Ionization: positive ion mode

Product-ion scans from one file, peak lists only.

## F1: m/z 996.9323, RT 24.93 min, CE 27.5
71.0855 : 999 / 85.1009 : 941

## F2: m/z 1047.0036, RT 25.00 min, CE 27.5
97.1010 : 36 / 98.3446 : 35 / 102.1275 : 999

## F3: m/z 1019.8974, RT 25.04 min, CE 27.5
102.1274 : 999

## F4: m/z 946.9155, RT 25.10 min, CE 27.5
69.0699 : 999 / 71.0854 : 887 / 81.0697 : 659 / 83.0854 : 807 / 85.1011 : 761 / 88.1118 : 466 / 95.0854 : 677 / 97.1011 : 765 / 102.1274 : 478 / 619.5969 : 487 / 673.6406 : 453

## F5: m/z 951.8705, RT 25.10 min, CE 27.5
95.0854 : 779 / 98.3462 : 999

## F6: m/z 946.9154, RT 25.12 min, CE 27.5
69.0699 : 941 / 71.0854 : 999 / 81.0696 : 600 / 83.0853 : 859 / 85.1012 : 724 / 88.1117 : 436 / 95.0854 : 747 / 97.1009 : 854 / 102.1277 : 656 / 111.1166 : 448 / 563.5372 : 561 / 619.6022 : 404 / 673.6447 : 566

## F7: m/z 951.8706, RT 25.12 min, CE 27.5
95.0853 : 999 / 97.1010 : 805

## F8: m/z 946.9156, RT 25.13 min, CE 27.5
67.0542 : 307 / 69.0698 : 866 / 71.0855 : 893 / 81.0697 : 602 / 83.0853 : 842 / 85.1010 : 741 / 95.0853 : 544 / 97.1010 : 999 / 102.1276 : 409 / 109.1010 : 353 / 111.1165 : 336 / 563.5378 : 544 / 619.5978 : 550 / 647.6305 : 397 / 673.6441 : 516

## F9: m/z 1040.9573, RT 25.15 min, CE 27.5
81.0698 : 838 / 83.0853 : 552 / 85.1010 : 388 / 95.0853 : 999 / 97.1008 : 539 / 109.1009 : 482 / 121.1010 : 439 / 691.6546 : 398

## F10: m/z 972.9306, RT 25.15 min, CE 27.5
68.9807 : 649 / 69.0698 : 939 / 71.0855 : 741 / 81.0698 : 637 / 83.0853 : 937 / 85.1013 : 621 / 93.0367 : 712 / 95.0854 : 999 / 97.1009 : 930 / 102.1276 : 779 / 673.6435 : 918

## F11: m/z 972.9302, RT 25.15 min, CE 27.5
97.1009 : 927 / 102.1274 : 999

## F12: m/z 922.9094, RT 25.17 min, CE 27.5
67.0544 : 837 / 69.0698 : 589 / 71.0854 : 981 / 81.0698 : 999 / 83.0851 : 495 / 85.1010 : 679 / 93.0697 : 527 / 95.0854 : 972 / 97.1010 : 487 / 109.1009 : 538 / 577.5132 : 685

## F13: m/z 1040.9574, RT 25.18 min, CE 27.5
81.0698 : 999 / 95.0854 : 898 / 109.1011 : 525 / 717.6675 : 566

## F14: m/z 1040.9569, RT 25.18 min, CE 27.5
81.0697 : 859 / 93.0698 : 414 / 95.0852 : 999 / 109.1009 : 517 / 121.1007 : 414 / 627.5311 : 517

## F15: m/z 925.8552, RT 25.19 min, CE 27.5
67.0543 : 718 / 81.0697 : 920 / 95.0852 : 999 / 98.3429 : 731

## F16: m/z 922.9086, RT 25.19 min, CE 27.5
67.0542 : 668 / 69.0700 : 593 / 71.0856 : 692 / 81.0698 : 795 / 83.0853 : 456 / 85.1010 : 448 / 91.0539 : 407 / 93.0697 : 504 / 95.0853 : 999 / 109.1011 : 632 / 577.5156 : 499

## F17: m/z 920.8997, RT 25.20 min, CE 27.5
69.0698 : 528 / 71.0854 : 999 / 81.0697 : 628 / 83.0851 : 418 / 85.1010 : 674 / 95.0853 : 767 / 97.1009 : 470 / 102.1275 : 427 / 647.6259 : 473

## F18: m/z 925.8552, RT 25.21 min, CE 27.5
81.0697 : 976 / 83.0852 : 872 / 95.0853 : 999 / 98.3465 : 929

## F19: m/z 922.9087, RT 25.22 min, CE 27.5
67.0542 : 567 / 69.0697 : 487 / 71.0853 : 566 / 81.0697 : 948 / 95.0854 : 999

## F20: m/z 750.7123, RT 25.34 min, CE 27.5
88.1119 : 999 / 98.3433 : 383 / 102.1276 : 391 / 369.3506 : 604

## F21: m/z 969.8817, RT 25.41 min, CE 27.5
98.3444 : 999 / 184.0729 : 809

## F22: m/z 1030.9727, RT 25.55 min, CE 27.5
81.0696 : 906 / 83.0853 : 740 / 95.0853 : 999 / 97.1012 : 944 / 102.1275 : 558 / 109.1008 : 637 / 549.4832 : 539 / 731.6840 : 827

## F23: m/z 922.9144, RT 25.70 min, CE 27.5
67.0541 : 653 / 71.0854 : 983 / 81.0697 : 999 / 83.0854 : 482 / 85.1010 : 835 / 95.0853 : 885

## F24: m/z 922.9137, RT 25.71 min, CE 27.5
67.0541 : 462 / 69.0697 : 404 / 71.0854 : 598 / 81.0697 : 676 / 83.0851 : 386 / 85.1009 : 400 / 95.0853 : 999 / 109.1010 : 407

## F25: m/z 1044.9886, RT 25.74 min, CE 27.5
81.0697 : 706 / 83.0854 : 516 / 95.0853 : 840 / 97.1010 : 451 / 109.1009 : 538 / 521.4551 : 981 / 549.4862 : 707 / 577.5132 : 676 / 603.5269 : 397 / 745.7060 : 999 / 771.7159 : 457

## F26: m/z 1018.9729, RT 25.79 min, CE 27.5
81.0696 : 684 / 83.0852 : 587 / 95.0856 : 944 / 109.1009 : 581 / 495.4382 : 599 / 577.5115 : 689 / 605.5508 : 827 / 719.6937 : 999

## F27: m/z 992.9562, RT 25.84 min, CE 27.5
68.9154 : 555 / 69.0697 : 562 / 71.0855 : 599 / 83.0853 : 654 / 85.1010 : 612 / 95.0852 : 321 / 97.1011 : 999 / 111.1164 : 604

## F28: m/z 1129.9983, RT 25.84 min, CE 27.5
1129.9858 : 999

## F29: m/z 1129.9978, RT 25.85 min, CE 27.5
98.3443 : 999 / 102.1273 : 842

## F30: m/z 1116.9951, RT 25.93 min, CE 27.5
102.1275 : 567 / 1116.9785 : 999

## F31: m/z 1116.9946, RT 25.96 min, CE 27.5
97.1011 : 580 / 102.1276 : 999 / 1116.9865 : 954

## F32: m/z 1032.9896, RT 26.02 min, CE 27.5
81.0697 : 386 / 83.0854 : 695 / 85.1009 : 690 / 95.0853 : 376 / 97.1010 : 999 / 102.1276 : 360 / 111.1164 : 567

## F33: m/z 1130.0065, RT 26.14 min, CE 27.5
81.0697 : 305 / 95.0854 : 231 / 97.1011 : 227 / 102.1276 : 266 / 1130.0032 : 999

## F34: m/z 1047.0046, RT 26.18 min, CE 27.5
81.0697 : 592 / 83.0853 : 571 / 85.1009 : 498 / 93.0366 : 400 / 95.0852 : 654 / 97.1010 : 547 / 109.1012 : 408 / 523.4712 : 435 / 551.5031 : 732 / 577.5177 : 999 / 747.7147 : 670 / 773.7363 : 772

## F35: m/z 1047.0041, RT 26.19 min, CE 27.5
81.0697 : 563 / 95.0853 : 699 / 551.5015 : 710 / 577.5178 : 818 / 747.7177 : 567 / 773.7333 : 999

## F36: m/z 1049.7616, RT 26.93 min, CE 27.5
83.0853 : 425 / 85.1010 : 421 / 97.1009 : 999 / 111.1166 : 651

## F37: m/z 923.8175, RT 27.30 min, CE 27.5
98.3440 : 814 / 158.9636 : 720 / 226.9521 : 999

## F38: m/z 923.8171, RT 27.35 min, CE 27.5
90.9765 : 583 / 98.3429 : 738 / 226.9514 : 999

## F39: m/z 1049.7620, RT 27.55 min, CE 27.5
83.0852 : 414 / 85.1009 : 359 / 97.1010 : 999 / 111.1166 : 557

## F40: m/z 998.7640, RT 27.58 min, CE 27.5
93.0364 : 999 / 98.3454 : 956

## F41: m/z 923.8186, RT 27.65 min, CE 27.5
69.0448 : 646 / 90.9764 : 650 / 158.9640 : 863 / 226.9515 : 999

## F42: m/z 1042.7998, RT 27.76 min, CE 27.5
158.9634 : 578 / 226.9510 : 999

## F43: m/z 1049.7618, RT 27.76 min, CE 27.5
83.0852 : 589 / 85.1011 : 415 / 90.9764 : 428 / 97.1011 : 999 / 158.9639 : 392 / 226.9513 : 460

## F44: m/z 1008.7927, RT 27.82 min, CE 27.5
90.9762 : 656 / 102.1275 : 999 / 158.9636 : 682

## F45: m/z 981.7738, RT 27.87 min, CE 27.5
90.9765 : 904 / 98.3435 : 999 / 216.9222 : 796 / 226.9512 : 807

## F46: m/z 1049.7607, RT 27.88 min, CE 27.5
83.0851 : 460 / 90.9764 : 629 / 97.1008 : 744 / 158.9639 : 664 / 226.9511 : 999

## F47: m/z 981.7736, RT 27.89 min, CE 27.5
158.9640 : 829 / 226.9514 : 999

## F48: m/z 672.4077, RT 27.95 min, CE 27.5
133.0855 : 999 / 226.9509 : 932

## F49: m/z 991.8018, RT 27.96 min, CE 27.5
68.9476 : 289 / 90.9765 : 510 / 97.1011 : 242 / 158.9638 : 684 / 226.9508 : 999 / 243.9410 : 279

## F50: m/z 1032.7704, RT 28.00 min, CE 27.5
73.0282 : 370 / 89.0594 : 724 / 90.9765 : 398 / 158.9637 : 599 / 216.9223 : 507 / 226.9511 : 999

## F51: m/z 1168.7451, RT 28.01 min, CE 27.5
90.9764 : 421 / 158.9640 : 655 / 216.9223 : 516 / 226.9510 : 999

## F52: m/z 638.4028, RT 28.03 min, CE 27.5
73.0283 : 525 / 87.0439 : 324 / 89.0596 : 999 / 102.0675 : 261 / 102.1276 : 706 / 133.0858 : 515

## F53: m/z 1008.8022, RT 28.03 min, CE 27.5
90.9763 : 979 / 98.3448 : 520 / 158.9642 : 851 / 226.9506 : 999

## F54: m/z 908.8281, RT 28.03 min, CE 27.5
90.9764 : 731 / 98.3451 : 586 / 158.9642 : 645 / 226.9512 : 999

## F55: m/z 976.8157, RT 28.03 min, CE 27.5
98.3423 : 573 / 158.9635 : 607 / 226.9511 : 999

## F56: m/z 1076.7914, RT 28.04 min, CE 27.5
89.0594 : 300 / 90.9765 : 905 / 97.1010 : 460 / 111.1165 : 279 / 158.9640 : 819 / 226.9511 : 999

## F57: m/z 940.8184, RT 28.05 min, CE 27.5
158.9639 : 392 / 226.9509 : 999 / 294.9387 : 41 / 362.9253 : 315 / 430.9129 : 266 / 498.8997 : 97 / 566.8878 : 85 / 634.8726 : 70 / 702.8651 : 108 / 770.8514 : 103 / 838.8391 : 47

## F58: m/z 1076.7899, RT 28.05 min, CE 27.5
158.9639 : 310 / 226.9509 : 999 / 243.9412 : 151 / 362.9254 : 347 / 430.9122 : 265 / 447.9013 : 136 / 498.9012 : 83 / 566.8887 : 82 / 600.8674 : 81 / 702.8626 : 95 / 770.8514 : 96 / 838.8392 : 69 / 906.8264 : 104

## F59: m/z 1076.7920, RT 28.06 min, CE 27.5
158.9637 : 300 / 226.9509 : 999 / 243.9408 : 121 / 362.9258 : 303 / 430.9121 : 293 / 447.9022 : 127 / 464.8955 : 98 / 498.9017 : 66 / 566.8891 : 91 / 600.8685 : 80 / 634.8760 : 77 / 702.8609 : 112 / 770.8536 : 112 / 838.8396 : 84

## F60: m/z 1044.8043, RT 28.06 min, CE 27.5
90.9764 : 460 / 158.9641 : 645 / 226.9511 : 999
